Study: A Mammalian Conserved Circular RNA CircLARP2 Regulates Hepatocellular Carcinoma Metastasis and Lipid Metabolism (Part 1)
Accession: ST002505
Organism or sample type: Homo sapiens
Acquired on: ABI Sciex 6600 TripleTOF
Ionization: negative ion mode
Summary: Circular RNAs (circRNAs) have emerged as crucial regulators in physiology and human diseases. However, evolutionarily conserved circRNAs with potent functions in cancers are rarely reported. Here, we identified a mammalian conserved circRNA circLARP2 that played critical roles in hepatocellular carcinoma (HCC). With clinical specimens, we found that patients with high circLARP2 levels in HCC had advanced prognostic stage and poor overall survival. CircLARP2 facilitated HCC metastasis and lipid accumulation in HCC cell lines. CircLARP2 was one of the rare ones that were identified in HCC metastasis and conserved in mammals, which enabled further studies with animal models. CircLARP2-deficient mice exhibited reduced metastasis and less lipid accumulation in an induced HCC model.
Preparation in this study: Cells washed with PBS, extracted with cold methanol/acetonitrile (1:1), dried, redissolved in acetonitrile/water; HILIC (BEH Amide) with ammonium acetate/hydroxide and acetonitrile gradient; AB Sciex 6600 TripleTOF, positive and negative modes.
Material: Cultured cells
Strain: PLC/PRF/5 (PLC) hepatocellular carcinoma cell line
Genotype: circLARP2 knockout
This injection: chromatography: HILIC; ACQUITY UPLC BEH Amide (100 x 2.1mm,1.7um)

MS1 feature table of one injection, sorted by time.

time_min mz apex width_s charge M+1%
12.60 796.551 6.8e6 8 1 45
12.60 1458.132 2.3e6 6 1 82
12.60 870.662 1.3e6 8 1 50
12.62 728.563 1.0e8 9 1 46
12.63 778.579 4.2e6 7 1 48
12.63 806.634 1.3e6 9 1 51
12.65 1084.717 1.8e6 6 1 58
12.67 1016.729 3.5e7 7 1 63
12.67 970.724 1.0e7 8 1 63
12.67 1541.242 2.6e6 6 1 104
12.70 925.667 7.0e6 13 1 51
12.70 704.563 1.8e6 9 1 39
12.70 834.626 1.4e6 9 1 52
12.72 857.679 3.1e8 9 1 54
12.72 797.657 3.3e7 9 1 50
12.72 1670.358 1.1e7 7 1 115
12.73 990.713 1.3e7 8 1 62
12.75 944.708 4.4e6 8 1 65
12.76 1644.343 4.3e6 7 1 108
12.78 754.579 1.8e7 8 1 48
12.80 831.663 1.1e8 8 1 53
12.80 771.641 1.3e7 8 1 51
12.80 886.658 1.2e7 15 1 54
12.81 860.642 1.5e7 11 1 52
12.81 780.594 3.3e6 9 1 52
12.81 1618.327 1.6e6 7 1 105
12.83 899.651 5.0e6 8 1 52
12.87 883.695 1.6e6 11 1 57
12.88 912.674 3.8e6 12 1 57
12.95 993.654 1.5e6 10 1 57
12.97 1166.783 3.0e6 7 1 66
13.04 664.591 1.6e7 8 1 47
13.04 1018.745 2.9e6 6 1 63
13.04 618.585 2.4e6 6 1 45
13.04 654.563 1.5e6 6 - -
13.04 1494.947 1.4e6 8 1 82
13.06 772.589 6.5e6 12 1 49
13.08 922.664 5.4e6 7 1 59
13.10 854.676 7.9e7 7 1 55
13.10 808.670 1.5e7 7 1 54
13.10 638.575 1.5e7 7 1 45
13.10 848.619 2.3e6 8 1 58
13.10 592.570 2.3e6 7 1 44
13.10 742.579 2.1e6 22 1 47
13.10 845.648 2.0e6 12 1 71
13.10 871.662 1.7e6 6 1 50
13.10 992.729 1.7e6 7 1 63
13.13 859.694 2.6e7 8 1 54
13.13 799.673 2.8e6 8 1 49
13.15 927.682 2.0e6 11 1 53
13.17 828.661 4.5e7 7 1 53
13.17 690.607 3.9e7 7 1 47
13.17 782.655 1.0e7 7 1 51
13.17 1383.878 9.9e6 8 1 77
13.17 644.601 5.9e6 7 1 42
13.17 822.605 2.2e6 8 1 48
13.17 707.597 1.9e6 8 1 44
13.17 1451.865 1.7e6 8 1 82
13.17 758.595 1.3e6 8 1 50
13.18 896.647 3.2e6 7 1 53
13.18 680.578 2.3e6 7 1 68
13.18 1337.872 2.3e6 8 1 70
13.18 818.632 2.0e6 9 1 58
13.18 1030.745 1.4e6 7 1 54
13.20 833.679 9.4e6 8 1 50
13.20 920.679 1.4e6 10 1 54
13.22 664.591 1.6e7 7 1 45
13.22 618.585 2.3e6 7 1 43
13.23 901.670 1.3e6 10 1 47
13.25 871.696 9.4e6 8 1 59
13.25 1004.730 7.7e6 7 1 60
13.25 798.605 4.1e6 19 1 49
13.25 958.723 2.4e6 7 1 63
13.25 939.685 1.3e6 7 1 64
13.25 1072.717 1.3e6 6 1 57
13.27 1036.756 1.3e6 6 1 55
13.30 844.647 4.3e6 13 - -
13.30 768.594 2.3e6 8 1 45
13.30 870.663 1.7e6 18 - -
13.34 845.679 4.7e7 10 1 54
13.34 913.667 5.8e6 10 1 53
13.34 785.657 5.5e6 10 1 48
13.34 981.655 1.4e6 11 1 58
13.36 830.610 1.5e6 7 1 59
13.37 1221.825 1.3e7 7 1 71
13.37 1175.819 5.9e6 9 1 66
13.39 1289.812 2.0e6 7 1 77
13.41 1206.815 1.6e6 7 1 76
13.43 666.607 3.1e6 7 1 47
13.45 820.647 1.6e6 14 1 56
13.48 1180.798 3.5e7 8 1 69
13.48 1248.786 6.6e6 8 1 71
13.48 1134.793 5.1e6 8 1 63
13.48 856.691 4.7e6 7 1 59
13.48 640.591 4.0e6 7 1 49
13.48 1170.770 1.7e6 8 1 63
13.48 637.591 1.3e6 8 1 44
13.50 1316.773 1.5e6 9 1 72
13.52 846.661 4.9e6 9 1 58
13.53 710.633 4.0e6 9 1 52
13.53 830.676 3.3e6 6 1 53
13.55 896.679 1.5e6 11 1 56
13.57 678.607 1.8e7 7 1 47
13.57 668.578 3.0e6 8 1 47
13.57 632.601 2.5e6 7 1 45
13.61 868.692 2.5e6 7 1 53
13.62 824.582 2.1e6 10 1 48
13.64 756.594 1.0e7 11 1 47
13.64 652.591 7.2e6 8 1 43
13.64 642.562 1.3e6 6 1 45
13.68 1044.761 3.7e6 7 1 67
13.68 910.664 2.5e6 6 1 55
13.68 832.649 1.8e6 6 1 51
13.69 842.676 2.1e7 6 1 56
13.69 874.703 4.7e6 6 1 53
13.69 796.670 4.5e6 7 1 52
13.69 828.696 1.4e6 7 1 57
13.73 847.698 1.5e6 8 1 52
13.73 1154.720 1.4e6 6 1 65
13.75 1018.745 7.5e7 7 1 61
13.75 972.739 2.4e7 7 1 60
13.75 914.689 1.0e7 9 1 54
13.75 1086.732 9.7e6 6 1 66
13.75 678.607 5.2e6 7 1 48
13.75 1008.717 2.2e6 5 1 60
13.76 885.710 1.2e7 8 1 56
13.76 641.538 1.3e6 7 1 39
13.80 782.610 4.6e6 8 1 50
13.82 888.673 3.9e6 20 1 57
13.85 859.694 2.7e8 9 1 55
13.85 799.673 3.0e7 8 1 50
13.85 1674.389 1.1e7 7 1 111
13.88 849.665 1.5e6 14 1 51
13.90 1742.377 1.3e6 10 1 107
13.92 927.682 1.2e7 16 1 54
13.92 989.653 1.4e6 13 1 54
13.95 680.622 1.8e6 6 1 42
13.97 995.669 2.5e6 9 1 58
14.06 826.637 2.3e6 8 1 52
14.06 1032.761 1.3e6 7 1 67
14.08 692.623 1.5e8 7 1 49
14.08 646.617 2.1e7 7 1 46
14.08 682.594 8.3e6 8 - -
14.08 760.610 3.3e6 8 1 46
14.08 684.594 3.0e6 11 1 45
14.08 1340.246 2.0e6 5 1 98
14.08 676.628 1.9e6 6 1 43
14.09 709.613 3.8e6 8 1 47
14.09 1020.761 2.6e6 7 1 66
14.11 882.708 5.1e6 7 1 60
14.13 683.597 4.3e6 14 - -
14.13 800.621 2.4e6 8 1 50
14.16 666.607 7.4e7 7 1 47
14.16 620.601 1.1e7 7 1 48
14.16 656.578 3.9e6 7 1 41
14.16 850.635 2.5e6 8 1 56
14.16 734.594 1.5e6 8 1 54
14.18 810.686 2.6e7 8 1 52
14.19 856.692 1.3e8 8 1 55
14.19 924.679 1.0e7 9 1 60
14.19 846.663 5.1e6 9 1 59
14.19 1668.384 2.6e6 6 1 106
14.19 718.638 1.9e6 7 1 46
14.19 900.718 1.3e6 7 1 53
14.21 873.676 1.7e6 6 1 49
14.23 992.667 1.7e6 11 1 57
14.24 861.710 9.6e6 9 1 50
14.24 1032.761 1.8e6 7 1 71
14.28 647.620 2.9e6 8 1 25
14.28 929.699 1.7e6 8 1 55
14.30 682.594 5.6e6 8 - -
14.30 760.611 2.0e6 7 1 50
14.33 872.679 1.4e6 13 - -
14.37 873.713 6.1e6 11 1 55
14.37 941.700 1.5e6 10 1 58
14.44 1208.831 1.4e6 7 1 72
14.46 694.639 1.2e7 6 1 47
14.46 684.611 2.6e6 6 1 55
14.46 648.633 1.4e6 7 1 49
14.49 870.708 2.5e6 8 - -
14.51 668.623 6.7e6 7 1 46
14.53 858.709 3.8e6 6 - -
14.53 874.693 1.9e6 10 1 66
14.53 658.594 1.7e6 7 1 44
14.53 848.679 1.4e6 12 1 55
14.58 706.639 5.5e6 6 1 48
14.58 696.610 1.7e6 6 - -
14.60 712.650 1.9e6 7 1 49
14.65 697.613 2.6e6 9 1 45
14.65 784.626 1.6e6 11 1 52
14.67 680.623 3.3e7 8 1 47
14.67 670.594 6.7e6 8 1 46
14.67 634.617 4.8e6 8 1 46
14.67 870.708 4.1e6 8 1 57
14.67 748.610 1.7e6 8 1 52
14.71 1046.777 4.2e6 7 1 65
14.71 1000.772 1.3e6 9 1 66
14.72 942.721 3.3e6 11 1 59
14.76 890.690 1.3e6 11 1 59
14.80 242.944 1.5e6 102 - -
